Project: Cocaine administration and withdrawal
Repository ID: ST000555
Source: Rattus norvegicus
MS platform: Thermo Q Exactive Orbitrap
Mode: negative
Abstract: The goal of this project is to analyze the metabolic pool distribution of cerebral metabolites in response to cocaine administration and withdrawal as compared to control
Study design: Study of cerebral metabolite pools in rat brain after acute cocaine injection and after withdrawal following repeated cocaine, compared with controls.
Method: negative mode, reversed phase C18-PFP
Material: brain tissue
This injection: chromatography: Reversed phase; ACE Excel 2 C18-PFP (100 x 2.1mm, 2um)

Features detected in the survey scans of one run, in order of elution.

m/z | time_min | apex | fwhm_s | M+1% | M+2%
818.9 | 2.91 | 8.5e4 | 2 | 58 | -
471.2 | 2.91 | 6.6e4 | 2 | 22 | 11
421.1 | 2.91 | 6.5e4 | 2 | 29 | 28
823.0 | 2.91 | 6.2e4 | 2 | 43 | 23
181.0 | 2.91 | 6.1e4 | 2 | 11 | -
622.1 | 2.91 | 4.5e4 | 2 | 48 | 25
396.2 | 2.92 | 9.8e4 | 3 | - | -
620.2 | 2.92 | 7.9e4 | 2 | 51 | -
618.2 | 2.92 | 6.0e4 | 2 | 41 | -
302.2 | 2.92 | 4.2e4 | 2 | 18 | 12
474.2 | 2.92 | 3.8e4 | 4 | - | -
736.0 | 2.93 | 1.2e5 | 2 | 39 | -
738.0 | 2.93 | 4.8e4 | 2 | 35 | 12
360.1 | 2.93 | 6.2e5 | 4 | 16 | -
444.0 | 2.93 | 7.2e4 | 2 | 27 | -
371.1 | 2.93 | 5.2e4 | 2 | 21 | -
991.2 | 2.93 | 4.7e4 | 3 | 43 | 26
245.1 | 2.94 | 3.7e5 | 2 | 12 | 2
605.9 | 2.94 | 2.1e5 | 2 | 30 | -
362.1 | 2.94 | 2.1e5 | 4 | 15 | 3
491.0 | 2.94 | 7.9e4 | 2 | 31 | 8
607.9 | 2.94 | 7.8e4 | 3 | 30 | 10
898.0 | 2.94 | 6.4e4 | 2 | 44 | -
537.0 | 2.94 | 5.7e4 | 2 | 40 | 23
721.0 | 2.95 | 2.3e5 | 4 | 50 | -
723.0 | 2.95 | 1.6e5 | 4 | 36 | 25
743.1 | 2.95 | 5.3e4 | 4 | 47 | -
745.1 | 2.95 | 4.5e4 | 4 | - | -
735.9 | 3.00 | 7.3e4 | 2 | 38 | -
704.9 | 3.00 | 5.6e4 | 2 | 24 | 5
255.1 | 3.02 | 7.0e5 | 2 | 14 | 2
751.0 | 3.02 | 2.5e5 | 2 | 44 | 21
375.2 | 3.02 | 6.2e4 | 2 | 15 | -
773.1 | 3.02 | 4.1e4 | 2 | 43 | -
265.1 | 3.09 | 1.1e5 | 2 | 14 | 7
293.1 | 3.10 | 7.4e4 | 2 | 13 | 7
226.1 | 3.13 | 1.3e5 | 2 | 18 | -
228.0 | 3.13 | 4.7e4 | 2 | - | -
242.0 | 3.14 | 1.1e6 | 2 | 12 | -
244.0 | 3.14 | 1.0e6 | 2 | 10 | 1
